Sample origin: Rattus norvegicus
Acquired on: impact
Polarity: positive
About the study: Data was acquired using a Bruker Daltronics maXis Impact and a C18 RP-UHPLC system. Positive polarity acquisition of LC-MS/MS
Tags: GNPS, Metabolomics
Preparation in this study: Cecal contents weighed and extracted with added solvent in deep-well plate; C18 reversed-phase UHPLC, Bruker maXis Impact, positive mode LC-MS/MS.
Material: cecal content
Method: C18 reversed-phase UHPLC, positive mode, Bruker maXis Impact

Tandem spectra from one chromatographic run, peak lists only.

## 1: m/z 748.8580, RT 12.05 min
745.8323 (839), 745.5059 (672), 738.4991 (592), 737.5087 (577), 701.8021 (739), 701.4690 (778), 679.4570 (621), 637.4110 (541), 563.3720 (612), 533.3474 (579), 521.3268 (605), 505.3345 (567), 496.8267 (551), 447.2920 (983), 446.7895 (817), 446.2855 (666), 438.2832 (833), 424.2713 (541), 417.2642 (657), 409.2666 (800), 405.2441 (599), 389.2502 (631), 388.2412 (727), 226.9506 (964), 175.1328 (666), 157.1206 (544), 117.0896 (999), 99.0794 (685)

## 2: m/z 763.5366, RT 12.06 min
739.4871 (475), 737.5019 (900), 679.4599 (768), 621.4158 (680), 583.3893 (395), 563.3707 (590), 555.3685 (425), 525.3495 (671), 505.3348 (600), 497.3171 (439), 496.3294 (814), 467.3074 (607), 447.2893 (747), 439.2835 (503), 438.7892 (506), 438.2864 (940), 409.7661 (448), 409.2634 (734), 389.2484 (834), 381.2419 (458), 380.2440 (413), 351.2200 (510), 233.1740 (467), 226.9498 (999), 175.1306 (581), 157.1197 (584), 117.0896 (825), 99.0786 (460)

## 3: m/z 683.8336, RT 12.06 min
680.4609 (320), 679.4579 (999), 622.4252 (375), 621.4156 (975), 563.3762 (754), 554.3690 (345), 525.3534 (604), 505.3299 (677), 496.8356 (457), 496.3286 (476), 467.8106 (478), 467.3084 (784), 447.2905 (799), 438.7888 (422), 438.2870 (931), 409.7741 (345), 409.2654 (987), 389.2505 (773), 380.7484 (379), 380.2455 (468), 371.2419 (400), 351.2252 (442), 313.1963 (365), 233.1751 (351), 186.1223 (364), 175.1317 (357), 157.1041 (310), 117.0900 (539)

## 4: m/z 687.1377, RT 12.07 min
687.1371 (999), 685.4554 (34), 680.4669 (22), 679.4597 (50), 621.4149 (60), 563.3777 (42), 525.3498 (30), 505.3336 (57), 496.8318 (27), 496.3307 (57), 467.8106 (33), 467.3084 (61), 448.2984 (21), 447.2911 (54), 438.7839 (28), 438.2880 (55), 409.7658 (28), 409.2663 (52), 389.2490 (57), 380.7461 (24), 380.2459 (58), 371.2388 (25), 351.2241 (28), 313.1986 (33), 233.1727 (21), 186.1226 (22), 175.1326 (27), 117.0903 (38)

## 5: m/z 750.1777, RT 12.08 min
750.1758 (999), 737.5017 (41), 679.4517 (32), 637.4097 (36), 621.4078 (40), 563.3746 (33), 525.3488 (34), 511.3318 (36), 505.3329 (40), 504.8311 (31), 504.3232 (45), 496.3253 (31), 475.3026 (57), 447.2902 (43), 446.2848 (41), 417.2636 (45), 405.2457 (33), 389.2465 (62), 388.2439 (49), 380.2459 (33), 347.2017 (37), 226.9508 (49), 175.1342 (47), 165.1012 (39), 157.1220 (43), 117.0899 (69), 99.0789 (36), 81.0307 (31)

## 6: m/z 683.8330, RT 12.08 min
680.4579 (308), 679.4581 (753), 621.4190 (736), 564.3771 (247), 563.3755 (701), 525.8496 (334), 525.3531 (462), 505.3326 (892), 496.8322 (303), 496.3305 (607), 467.8062 (338), 467.3082 (808), 448.2958 (236), 447.2893 (999), 438.7881 (360), 438.2886 (749), 429.2788 (248), 409.2676 (615), 389.2492 (810), 380.2463 (610), 351.2239 (280), 342.2198 (292), 331.2074 (305), 313.1960 (320), 233.1729 (380), 186.1237 (274), 175.1308 (538), 117.0902 (618)

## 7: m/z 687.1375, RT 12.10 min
687.1368 (999), 685.4572 (43), 680.4631 (25), 679.4569 (50), 621.4152 (48), 563.3732 (44), 554.3739 (25), 525.3501 (39), 505.3332 (53), 496.8323 (30), 496.3305 (48), 467.8105 (40), 467.3090 (68), 447.2914 (75), 438.7893 (26), 438.2860 (62), 409.7690 (26), 409.2683 (69), 389.2520 (57), 380.7473 (22), 380.2487 (40), 371.2420 (28), 313.1981 (29), 186.1232 (37), 175.1319 (26), 117.0904 (38), 99.0797 (26), 87.0444 (23)

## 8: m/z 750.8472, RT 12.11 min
750.8439 (999), 737.4993 (40), 695.4478 (35), 679.4547 (59), 637.4165 (35), 621.4146 (44), 563.3730 (54), 562.3660 (48), 533.3456 (39), 511.3407 (39), 505.3361 (60), 504.8301 (39), 504.3217 (59), 467.3108 (45), 447.2897 (50), 446.2868 (41), 438.2851 (34), 417.7704 (35), 417.2619 (73), 409.2655 (45), 402.2561 (38), 389.2544 (43), 330.1943 (42), 226.9505 (70), 175.1300 (65), 157.1226 (42), 117.0897 (43), 115.0744 (35)

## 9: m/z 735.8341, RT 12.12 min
735.8354 (999), 733.7354 (33), 732.9811 (39), 732.7534 (43), 716.1567 (36), 687.4685 (36), 687.1390 (81), 686.8074 (40), 679.4557 (35), 651.4264 (39), 621.4121 (47), 593.3884 (45), 563.3743 (59), 496.3289 (44), 482.3131 (32), 467.3064 (43), 453.2901 (54), 447.2851 (47), 424.7717 (44), 424.2715 (64), 419.2582 (38), 409.2620 (41), 395.7547 (38), 366.2320 (54), 331.2097 (34), 226.9504 (288), 158.9631 (79), 117.0895 (61)

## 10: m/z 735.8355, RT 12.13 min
735.8356 (999), 732.9903 (38), 732.7437 (51), 716.4937 (31), 709.4726 (38), 687.4656 (55), 687.1307 (95), 686.8002 (33), 679.4600 (48), 651.4341 (32), 621.4239 (40), 593.3816 (31), 569.3701 (43), 511.3353 (39), 482.3153 (37), 453.2982 (47), 447.2851 (40), 424.2740 (43), 409.2613 (38), 389.2462 (56), 380.2441 (37), 366.7284 (31), 226.9508 (259), 186.1224 (39), 175.1307 (42), 158.9629 (60), 117.0910 (53), 99.0799 (34)

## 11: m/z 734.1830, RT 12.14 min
731.1613 (515), 730.8342 (281), 709.4693 (190), 687.8139 (161), 687.4625 (158), 687.1348 (239), 686.8046 (323), 679.4574 (172), 621.4175 (141), 540.3547 (155), 511.3386 (140), 505.3332 (155), 477.3045 (201), 453.2857 (211), 447.2924 (154), 438.2845 (135), 424.2678 (142), 419.2609 (140), 389.2485 (213), 362.9245 (168), 361.2171 (164), 233.1758 (140), 226.9520 (999), 175.1316 (225), 158.9628 (314), 117.0910 (313), 99.0813 (188), 90.9767 (209)

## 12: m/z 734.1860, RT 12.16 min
730.8245 (256), 687.4720 (219), 687.1456 (249), 686.7924 (363), 679.4645 (260), 554.3732 (172), 540.3465 (165), 525.3513 (219), 511.3390 (168), 505.3313 (298), 496.3371 (161), 482.3113 (183), 477.2943 (160), 453.2994 (435), 447.2951 (302), 438.2852 (288), 424.2668 (236), 419.2571 (214), 409.2655 (281), 389.2473 (170), 380.2420 (177), 273.1885 (168), 226.9503 (999), 175.1322 (291), 158.9638 (389), 157.1233 (204), 117.0900 (310), 99.0802 (227)

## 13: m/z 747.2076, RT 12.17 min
745.5084 (842), 745.1846 (557), 744.8483 (773), 744.4924 (640), 737.4976 (727), 695.4546 (748), 687.4766 (672), 679.4609 (999), 591.3953 (616), 563.3694 (626), 533.3359 (533), 521.3262 (529), 504.3164 (693), 482.3116 (832), 475.3014 (954), 447.2881 (836), 446.2845 (748), 438.2824 (888), 417.2602 (853), 389.2464 (616), 347.2050 (554), 233.1745 (794), 226.9498 (815), 216.9182 (585), 186.1219 (714), 157.1228 (752), 117.0898 (916), 99.0789 (675)

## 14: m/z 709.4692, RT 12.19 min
707.7318 (66), 707.4628 (84), 707.1553 (64), 706.8008 (97), 706.4809 (130), 706.1453 (165), 705.8042 (54), 688.1334 (170), 687.8072 (444), 687.4743 (749), 687.1380 (999), 687.0184 (37), 686.8044 (658), 686.4541 (61), 453.2921 (45), 226.9504 (134), 216.9223 (68), 200.9496 (58), 158.9609 (70)

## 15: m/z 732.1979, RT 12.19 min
709.4717 (223), 687.4655 (319), 687.1367 (374), 686.8029 (316), 679.4621 (214), 651.4194 (154), 569.3735 (153), 563.3808 (226), 535.3443 (180), 505.3348 (192), 482.3136 (273), 467.8143 (154), 467.3082 (228), 453.2892 (310), 447.2935 (243), 438.2852 (270), 424.7740 (214), 424.2711 (250), 419.2581 (151), 395.7524 (181), 395.2484 (179), 389.2486 (309), 233.1762 (171), 226.9517 (999), 175.1328 (205), 158.9622 (247), 157.1223 (194), 117.0895 (320)

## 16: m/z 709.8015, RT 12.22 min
708.2188 (59), 707.9608 (83), 707.7165 (65), 707.4655 (96), 707.1458 (40), 706.8177 (96), 706.4728 (72), 706.1436 (70), 688.4798 (55), 688.1476 (88), 687.8068 (344), 687.4738 (498), 687.4058 (38), 687.1376 (999), 687.0647 (37), 686.8036 (573), 674.9573 (34), 352.7991 (46), 298.9649 (39), 242.9240 (40), 226.9502 (108), 216.9209 (81), 200.9516 (101), 163.0002 (52), 158.9643 (77), 117.0906 (35), 90.9772 (38)
